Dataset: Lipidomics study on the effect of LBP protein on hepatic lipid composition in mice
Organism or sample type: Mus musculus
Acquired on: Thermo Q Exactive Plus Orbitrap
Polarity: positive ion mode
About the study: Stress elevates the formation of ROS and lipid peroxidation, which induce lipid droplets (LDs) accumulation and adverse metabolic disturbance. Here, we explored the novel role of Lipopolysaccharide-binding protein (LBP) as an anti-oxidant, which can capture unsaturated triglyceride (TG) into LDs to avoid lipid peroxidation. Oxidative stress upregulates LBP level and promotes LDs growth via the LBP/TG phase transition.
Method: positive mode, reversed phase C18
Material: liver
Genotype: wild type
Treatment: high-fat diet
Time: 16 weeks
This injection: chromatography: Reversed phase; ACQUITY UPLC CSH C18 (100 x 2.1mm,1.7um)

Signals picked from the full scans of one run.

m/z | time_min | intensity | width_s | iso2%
573.9029 | 13.51 | 5.5e4 | 40 | -
614.5756 | 13.53 | 7.2e5 | 10 | 8
635.5051 | 13.53 | 4.2e5 | 10 | -
532.3874 | 13.53 | 4.7e4 | 33 | -
772.2782 | 13.55 | 1.3e5 | 5 | -
774.2768 | 13.55 | 6.7e4 | 5 | -
211.0975 | 13.55 | 4.6e4 | 140 | -
661.5206 | 13.57 | 5.6e5 | 7 | -
666.6071 | 13.57 | 5.5e5 | 6 | -
905.6748 | 13.57 | 2.9e5 | 7 | -
605.5539 | 13.57 | 2.1e5 | 7 | -
973.6629 | 13.57 | 1.1e5 | 7 | -
713.5342 | 13.57 | 8.2e4 | 6 | -
203.9229 | 13.57 | 7.4e4 | 6 | -
967.6445 | 13.57 | 6.0e4 | 6 | -
915.6288 | 13.57 | 5.9e4 | 6 | -
899.6558 | 13.57 | 5.2e4 | 7 | -
1041.6507 | 13.57 | 4.9e4 | 6 | -
811.6469 | 13.60 | 9.9e4 | 7 | -
296.2593 | 13.60 | 4.6e4 | 29 | -
205.1234 | 13.67 | 5.0e4 | 169 | -
272.9456 | 13.71 | 7.4e4 | 260 | -
413.8870 | 13.71 | 5.7e4 | 143 | -
629.5572 | 13.71 | 5.4e4 | 74 | -
1369.3910 | 13.76 | 2.5e5 | 6 | -
1368.3896 | 13.76 | 1.7e5 | 6 | -
1372.3890 | 13.76 | 1.4e5 | 6 | -
721.5115 | 13.76 | 5.7e4 | 23 | -
671.5648 | 13.78 | 3.0e5 | 7 | -
666.6075 | 13.78 | 2.1e5 | 7 | -
630.6220 | 13.80 | 5.4e5 | 7 | -
686.5889 | 13.80 | 2.0e5 | 6 | -
362.9279 | 13.80 | 1.0e5 | 177 | -
735.7374 | 13.80 | 8.1e4 | 6 | -
706.6857 | 13.80 | 7.0e4 | 6 | -
799.6463 | 13.80 | 6.7e4 | 10 | -
294.9404 | 13.80 | 4.9e4 | 165 | -
749.7535 | 13.83 | 1.1e5 | 6 | -
522.5634 | 13.85 | 3.7e5 | 7 | -
609.6690 | 13.85 | 8.5e4 | 6 | -
544.5455 | 13.85 | 8.2e4 | 6 | -
482.8593 | 13.85 | 4.8e4 | 15 | -
660.5727 | 13.87 | 4.1e5 | 7 | -
723.7374 | 13.87 | 3.1e5 | 7 | -
709.7215 | 13.87 | 2.3e5 | 7 | -
680.6701 | 13.87 | 1.7e5 | 6 | -
261.1323 | 13.87 | 1.1e5 | 19 | -
623.6818 | 13.87 | 8.0e4 | 6 | -
385.2959 | 13.87 | 7.1e4 | 182 | -
534.5637 | 13.87 | 6.1e4 | 19 | -
369.3005 | 13.87 | 4.8e4 | 84 | -
430.9159 | 13.90 | 1.1e5 | 171 | -
359.3172 | 13.90 | 5.2e4 | 91 | -
334.2966 | 13.90 | 5.1e4 | 49 | -
299.1866 | 13.90 | 4.9e4 | 95 | -
430.8421 | 13.90 | 4.7e4 | 41 | -
948.2894 | 13.92 | 5.7e5 | 5 | 61
947.2901 | 13.92 | 4.2e5 | 5 | -
812.7009 | 13.92 | 2.0e5 | 7 | -
642.5704 | 13.92 | 5.1e4 | 34 | -
834.6836 | 13.94 | 2.6e5 | 7 | -
301.5465 | 13.94 | 5.6e4 | 11 | -
722.5103 | 13.94 | 4.9e4 | 25 | -
207.1026 | 13.94 | 4.7e4 | 65 | -
817.7195 | 13.96 | 8.0e4 | 5 | -
249.1497 | 13.96 | 5.4e4 | 144 | -
381.3002 | 13.96 | 5.2e4 | 128 | -
304.8958 | 13.99 | 2.7e5 | 294 | -
670.6153 | 13.99 | 1.9e5 | 7 | -
656.5861 | 14.01 | 1.3e5 | 12 | -
682.6026 | 14.03 | 1.1e5 | 14 | -
661.5419 | 14.03 | 9.2e4 | 11 | -
294.8672 | 14.03 | 7.3e4 | 169 | -
317.9041 | 14.03 | 5.5e4 | 198 | -
688.2040 | 14.03 | 4.6e4 | 88 | -
789.6048 | 14.06 | 5.9e4 | 18 | -
203.1805 | 14.06 | 4.6e4 | 16 | -
773.6305 | 14.08 | 2.3e5 | 8 | 20
768.6748 | 14.08 | 1.8e5 | 10 | -
687.5576 | 14.08 | 8.2e4 | 11 | -
413.2682 | 14.10 | 2.9e5 | 355 | -
301.1419 | 14.10 | 2.0e5 | 240 | -
213.1648 | 14.10 | 1.6e5 | 7 | -
201.1648 | 14.10 | 1.1e5 | 8 | -
268.2204 | 14.10 | 6.1e4 | 5 | -
342.2653 | 14.10 | 5.3e4 | 66 | -
794.6915 | 14.13 | 1.2e5 | 15 | -
591.4996 | 14.13 | 5.7e4 | 18 | -
351.2547 | 14.13 | 4.9e4 | 103 | -
418.8814 | 14.13 | 4.8e4 | 50 | -
314.8868 | 14.13 | 4.8e4 | 124 | -
799.6463 | 14.15 | 1.4e5 | 12 | -
800.6499 | 14.22 | 8.6e4 | 14 | -
814.6749 | 14.24 | 6.8e5 | 7 | -
819.6303 | 14.24 | 5.2e5 | 7 | -
835.6042 | 14.24 | 2.9e5 | 7 | -
624.6326 | 14.24 | 1.7e5 | 7 | -
646.6146 | 14.24 | 1.2e5 | 7 | -
817.6152 | 14.24 | 9.9e4 | 8 | -
911.7325 | 14.24 | 6.4e4 | 18 | -
